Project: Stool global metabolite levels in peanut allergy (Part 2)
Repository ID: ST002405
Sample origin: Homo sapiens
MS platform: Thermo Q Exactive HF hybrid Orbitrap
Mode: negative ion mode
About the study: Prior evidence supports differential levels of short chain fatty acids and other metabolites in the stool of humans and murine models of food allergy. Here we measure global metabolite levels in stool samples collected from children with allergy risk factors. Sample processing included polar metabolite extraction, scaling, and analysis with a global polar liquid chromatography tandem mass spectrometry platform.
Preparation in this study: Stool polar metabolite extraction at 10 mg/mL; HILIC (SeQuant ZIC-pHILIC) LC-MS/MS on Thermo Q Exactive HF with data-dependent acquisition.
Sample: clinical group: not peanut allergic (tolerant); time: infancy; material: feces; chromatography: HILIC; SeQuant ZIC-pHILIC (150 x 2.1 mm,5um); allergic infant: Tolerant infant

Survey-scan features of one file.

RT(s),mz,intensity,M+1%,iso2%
329,119.0494,1.9e5,-,-
329,470.2298,1.1e5,-,-
329,171.1383,9.5e4,-,-
329,161.0083,8.9e4,-,-
329,85.0284,8.6e4,-,-
329,109.0397,8.6e4,-,-
329,369.1772,7.8e4,-,-
329,397.1725,6.4e4,-,-
331,172.1095,2.4e5,-,-
331,316.0822,1.7e5,-,-
331,121.0286,1.4e5,-,-
331,322.1404,1.4e5,-,-
331,288.1561,1.1e5,-,-
331,286.1405,1.0e5,-,-
331,205.0350,8.6e4,-,-
331,474.2077,8.0e4,-,-
331,146.0814,7.4e4,-,-
331,91.0386,7.3e4,-,-
331,143.0342,6.4e4,-,-
331,387.1763,6.3e4,-,-
331,259.0757,5.8e4,-,-
331,123.9010,5.2e4,-,-
332,165.0175,2.0e5,-,-
332,125.0348,1.4e5,-,-
332,323.1246,1.3e5,-,-
332,147.0656,1.0e5,-,-
332,135.0443,9.8e4,-,-
332,599.2935,9.7e4,-,-
332,251.1122,8.1e4,-,-
332,242.6084,7.2e4,-,-
332,169.0610,6.8e4,-,-
332,271.1300,6.5e4,-,-
332,217.1076,6.2e4,-,-
332,382.6799,5.1e4,-,-
332,211.0607,5.0e4,-,-
332,190.0921,4.4e4,-,-
334,234.6107,1.5e5,-,-
334,115.0390,8.6e4,-,-
334,227.0672,5.5e4,-,-
334,226.6055,5.2e4,-,-
334,145.0500,4.6e4,-,-
334,110.0238,4.4e4,-,-
334,486.2449,4.3e4,-,-
334,258.1550,4.0e4,-,-
335,133.0863,1.3e5,-,-
335,115.0755,1.3e5,-,-
335,232.0723,1.2e5,-,-
335,130.0865,1.1e5,-,-
335,146.0816,9.5e4,-,-
335,109.0399,8.9e4,-,-
335,357.1863,8.7e4,-,-
335,298.1328,8.2e4,-,-
335,251.1034,7.9e4,-,-
335,161.0087,7.9e4,-,-
335,347.1456,7.4e4,-,-
335,207.0769,7.0e4,-,-
335,199.0607,6.8e4,-,-
335,119.0164,6.3e4,-,-
335,126.0160,6.2e4,-,-
335,241.0827,5.8e4,-,-
335,275.1037,5.0e4,-,-
335,93.0176,4.8e4,-,-
335,119.0340,4.6e4,-,-
336,271.6255,1.2e5,-,-
336,172.1101,1.0e5,-,-
336,116.0707,8.7e4,-,-
336,171.0292,7.5e4,-,-
336,179.0439,7.2e4,-,-
336,212.0560,5.9e4,-,-
336,198.0401,5.4e4,-,-
336,320.1348,5.3e4,-,-
336,248.0730,5.0e4,-,-
336,184.1086,4.7e4,-,-
336,100.0388,4.2e4,-,-
336,128.0346,3.9e4,-,-
336,457.2303,3.9e4,-,-
338,174.0766,2.2e5,-,-
338,165.0942,1.2e5,-,-
338,255.0888,7.2e4,-,-
338,216.0871,6.0e4,-,-
338,98.0236,4.9e4,-,-
338,152.0457,4.8e4,-,-
338,107.8808,4.2e4,-,-
338,76.9689,3.8e4,-,-
338,102.0550,3.8e4,-,-
338,195.0658,3.8e4,-,-
338,260.0776,3.8e4,-,-
339,106.0399,1.4e5,-,-
339,226.0717,1.1e5,-,-
339,123.0273,6.5e4,-,-
339,123.9014,5.7e4,-,-
339,74.9897,5.4e4,-,-
339,272.1617,5.3e4,-,-
339,326.1359,5.2e4,-,-
339,173.0813,4.8e4,-,-
339,89.0497,4.8e4,-,-
339,172.0609,4.8e4,-,-
339,170.0566,4.5e4,-,-
339,261.1341,4.1e4,-,-
339,269.0663,4.1e4,-,-
341,208.0749,9.2e4,-,-
341,136.9906,6.5e4,-,-
341,156.0660,6.4e4,-,-
341,96.9685,6.3e4,-,-
341,211.0917,6.3e4,-,-
341,102.0633,6.2e4,-,-
341,145.0137,6.2e4,-,-
341,302.1363,5.6e4,-,-
341,303.6063,4.8e4,-,-
341,209.0118,4.0e4,-,-
341,239.0749,3.9e4,-,-
341,215.0491,3.7e4,-,-
342,310.0737,4.7e4,-,-
342,88.0395,4.7e4,-,-
342,278.1066,4.6e4,-,-
343,392.1133,2.5e5,-,-
343,214.0910,4.5e4,-,-
345,117.0549,1.4e5,-,-
345,115.0755,1.3e5,-,-
345,219.0806,9.3e4,-,-
345,557.2828,8.0e4,-,-
345,114.0676,6.5e4,-,-
345,129.0912,5.5e4,-,-
345,244.6145,5.3e4,-,-
345,227.1285,5.1e4,-,-
345,242.6083,4.9e4,-,-
345,233.1542,4.7e4,-,-
345,177.0399,3.9e4,-,-
345,165.9784,3.8e4,-,-
346,222.0442,1.5e5,-,-
346,329.1830,8.1e4,-,-
346,129.0547,7.5e4,-,-
346,117.0183,7.3e4,-,-
346,234.6112,6.6e4,-,-
346,303.0722,5.8e4,-,-
346,236.0559,5.6e4,-,-
346,229.1438,5.1e4,-,-
346,423.2750,4.8e4,-,-
346,289.0870,4.8e4,-,-
346,159.0655,4.7e4,-,-
346,112.0390,4.6e4,-,-
346,267.1099,4.4e4,-,-
346,311.0776,4.0e4,-,-
348,381.1919,2.0e5,-,-
348,473.1650,1.7e5,-,-
348,375.1408,1.3e5,13,-
348,391.0813,1.0e5,-,-
348,181.9947,9.5e4,-,-
348,226.0295,8.1e4,-,-
348,101.0235,7.2e4,-,-
348,432.0824,6.9e4,-,-
348,75.0441,6.3e4,-,-
348,129.0550,6.2e4,-,-
348,88.0391,6.1e4,-,-
348,365.1465,5.8e4,-,-
348,228.0874,5.6e4,-,-
348,171.1019,5.5e4,-,-
348,95.9791,5.5e4,-,-
348,204.0873,5.1e4,-,-
348,384.1410,5.1e4,-,-
348,93.0002,4.6e4,-,-
348,86.3644,4.1e4,-,-
348,146.0241,4.0e4,-,-
348,431.0499,3.8e4,-,-
348,175.0606,3.7e4,-,-
350,227.1031,1.7e5,-,-
350,262.1295,1.7e5,-,-
350,229.0350,1.4e5,-,-
350,285.0551,1.1e5,-,-
350,187.0607,9.7e4,-,-
350,215.0557,7.6e4,-,-
350,216.0510,7.3e4,-,-
350,267.1463,7.1e4,-,-
350,151.0120,7.0e4,-,-
350,222.0769,6.6e4,-,-
350,481.0840,6.5e4,-,-
350,197.0451,6.3e4,-,-
350,216.0881,6.2e4,-,-
350,499.2238,5.9e4,-,-
350,124.0396,5.8e4,-,-
350,199.6001,5.4e4,-,-
350,277.1192,5.0e4,-,-
350,151.0394,5.0e4,-,-
350,252.0512,4.9e4,-,-
350,287.1244,4.7e4,-,-
350,240.0986,4.5e4,-,-
350,209.0127,3.9e4,-,-
351,135.0444,1.1e5,-,-
351,173.0526,8.1e4,-,-
351,213.0765,7.7e4,-,-
351,168.0661,7.4e4,-,-
351,116.0707,6.6e4,-,-
351,298.1409,6.0e4,-,-
351,96.9688,6.0e4,-,-
351,103.0577,5.9e4,-,-
351,272.0775,5.4e4,-,-
351,284.1616,4.9e4,-,-
351,112.0158,4.7e4,-,-
351,119.0705,4.5e4,-,-
351,229.0714,4.1e4,-,-
351,207.0872,3.7e4,-,-
353,144.9748,1.7e5,-,-
353,112.0161,7.5e4,-,-
353,159.0486,7.3e4,-,-
353,265.1334,7.2e4,-,-
353,208.5771,6.9e4,-,-
353,147.0656,6.5e4,-,-
353,210.0403,6.2e4,-,-
353,243.1831,5.7e4,-,-
353,74.9896,4.6e4,-,-
353,90.0267,4.3e4,-,-
353,210.1255,4.2e4,-,-
354,121.0286,1.5e5,-,-
354,453.1894,8.3e4,-,-
354,199.0607,6.7e4,-,-
354,226.1539,6.7e4,-,-
354,318.1668,6.4e4,-,-
354,265.1361,6.2e4,-,-
354,103.9978,6.0e4,-,-
354,92.0206,5.5e4,-,-
354,129.0185,5.3e4,-,-
354,187.0661,4.8e4,-,-
354,199.0759,4.8e4,-,-
354,261.0615,4.3e4,-,-
354,225.2099,4.3e4,-,-
354,167.0457,4.3e4,-,-
354,99.0442,4.0e4,-,-
354,237.1239,3.8e4,-,-
355,110.9980,2.4e5,-,-
355,244.1123,1.4e5,-,-
355,106.0398,1.2e5,-,-
355,231.0507,8.1e4,-,-
355,219.0811,7.1e4,-,-
355,101.0231,5.6e4,-,-
355,220.0649,5.1e4,-,-
355,98.0238,5.1e4,-,-
355,94.0287,5.0e4,-,-
355,109.0397,4.5e4,-,-
355,82.0284,4.2e4,-,-
355,80.9640,4.2e4,-,-
355,231.0867,4.1e4,-,-
355,167.0819,3.7e4,-,-
357,132.0658,1.8e5,-,-
357,209.0814,1.1e5,-,-
357,249.0991,9.2e4,-,-
357,279.1086,7.0e4,-,-
357,112.0395,6.1e4,-,-
357,218.1224,6.0e4,-,-
357,328.1336,5.7e4,-,-
357,474.1687,5.4e4,-,-
357,229.1189,4.0e4,-,-
358,152.0347,2.1e5,-,-
358,208.0754,1.3e5,-,-
358,198.0768,1.1e5,-,-
358,214.0718,9.4e4,-,-
358,437.1680,8.1e4,-,-
358,281.2484,6.8e4,-,-
358,103.9981,5.7e4,-,-
358,154.0502,5.7e4,-,-
358,382.1957,5.5e4,-,-
358,206.0487,5.3e4,-,-
358,314.1724,5.2e4,-,-
359,166.0537,2.2e5,-,-
359,115.0756,1.3e5,-,-
359,134.0651,1.0e5,-,-
359,130.0866,9.8e4,-,-
359,201.0400,8.3e4,-,-
359,91.0389,6.4e4,-,-
359,201.0766,4.1e4,-,-
359,96.9765,4.0e4,-,-
359,197.1178,4.0e4,-,-
359,94.9627,3.7e4,-,-
359,531.1210,3.7e4,-,-
361,233.1655,1.6e5,-,-
361,224.2884,1.1e5,-,-
361,225.8917,1.1e5,-,-
361,134.0465,8.1e4,-,-
361,157.0136,6.9e4,-,-
361,105.0544,6.7e4,-,-
361,264.0912,6.6e4,-,-
361,116.0707,6.0e4,-,-
361,80.0106,5.7e4,-,-
361,104.0426,5.6e4,-,-
361,126.0163,5.0e4,-,-
361,351.1560,4.9e4,-,-
361,293.1002,4.6e4,-,-
361,215.0926,4.5e4,-,-
361,76.9688,4.3e4,-,-
362,158.0816,1.9e5,-,-
362,267.0607,1.0e5,-,-
362,160.0609,8.0e4,-,-
362,408.1409,5.5e4,-,-
362,197.0450,5.4e4,-,-
362,228.0949,5.2e4,-,-
362,278.1145,5.1e4,-,-
362,117.0185,5.1e4,-,-
362,443.2148,5.1e4,-,-
362,259.0822,5.0e4,-,-
362,184.5951,4.3e4,-,-
362,178.0501,3.8e4,-,-
364,133.0863,2.1e5,-,-
364,143.1070,1.9e5,-,-
364,113.0234,1.3e5,-,-
364,202.0717,1.2e5,-,-
364,235.0819,1.2e5,-,-
364,227.0948,1.1e5,40,-
364,131.0340,9.9e4,-,-
364,276.1086,9.8e4,-,-
364,135.0445,7.9e4,-,-
364,235.1699,7.4e4,-,-
364,199.1698,6.1e4,-,-
364,88.0393,6.1e4,-,-
364,340.0963,5.8e4,-,-
364,373.1734,5.0e4,-,-
364,129.0913,4.8e4,-,-
364,105.0006,4.5e4,-,-
364,275.0772,4.5e4,-,-
364,153.0662,3.9e4,-,-
364,259.0935,3.9e4,-,-
364,114.0187,3.8e4,-,-
365,347.1133,2.5e5,18,-
365,157.1228,1.9e5,-,-
365,127.0757,1.5e5,-,-
365,344.1283,1.4e5,-,-
365,121.0287,1.1e5,-,-
365,288.1565,1.0e5,-,-
365,201.0875,6.1e4,-,-
365,358.1985,5.8e4,-,-
365,238.1085,5.5e4,-,-
365,200.0923,5.2e4,-,-
365,236.0924,5.2e4,-,-
365,267.1236,4.6e4,-,-
365,221.0659,4.3e4,-,-
365,495.2208,4.3e4,-,-
365,126.0165,4.2e4,-,-
365,114.0677,4.1e4,-,-
365,287.0770,4.0e4,-,-
365,166.0172,3.8e4,-,-
365,109.0396,3.7e4,-,-
366,367.2124,1.3e5,-,-
366,113.0236,1.1e5,-,-
366,234.0980,9.5e4,-,-
366,185.0676,9.3e4,-,-
366,222.1245,8.2e4,-,-
366,105.0548,7.3e4,-,-
366,249.0913,7.0e4,-,-
366,104.0167,6.9e4,-,-
366,96.9689,6.0e4,-,-
366,197.5849,4.3e4,-,-
366,145.0134,4.3e4,-,-
366,341.1463,4.1e4,-,-
366,295.0548,3.9e4,-,-
366,96.9764,3.8e4,-,-
368,151.9838,1.4e5,-,-
368,131.0706,7.6e4,-,-
368,372.2135,6.7e4,-,-
368,175.0241,6.6e4,-,-
368,125.0350,6.0e4,-,-
368,113.0599,5.5e4,-,-
368,212.0561,5.3e4,-,-
368,219.0811,4.5e4,-,-
368,298.1331,4.4e4,-,-
368,267.0609,3.8e4,-,-
369,87.0076,1.8e5,-,-
369,257.0665,1.6e5,9,-
369,134.0656,1.2e5,-,-
369,371.2663,5.8e4,-,-
369,227.0555,5.7e4,-,-
369,134.0465,5.3e4,-,-
369,243.0508,5.1e4,-,-
369,75.0076,5.1e4,-,-
369,169.0976,4.8e4,-,-
369,313.1514,4.6e4,-,-
369,271.0933,4.5e4,-,-
369,149.0600,4.0e4,-,-
369,90.9705,3.8e4,-,-
370,152.0347,1.1e5,-,-
370,459.1623,5.4e4,-,-
370,145.0497,4.5e4,-,-
370,112.0396,4.3e4,-,-
372,87.0078,1.0e5,-,-
372,250.0752,4.9e4,-,-
372,337.0711,4.4e4,-,-
372,105.0008,4.4e4,-,-
374,235.0827,1.0e5,-,-
374,116.0708,6.1e4,-,-
374,80.0107,4.9e4,-,-
374,179.0538,4.3e4,-,-
376,110.9743,9.1e4,-,-
376,135.0444,8.1e4,-,-
376,107.8715,4.6e4,-,-
377,177.0220,2.3e5,-,-
377,131.0340,9.1e4,-,-
377,127.0391,8.3e4,-,-
377,380.1828,7.4e4,-,-
377,74.9896,6.3e4,-,-
377,238.0751,6.2e4,-,-
377,217.0344,5.9e4,-,-
378,131.0705,7.1e4,-,-
378,165.0764,6.5e4,-,-
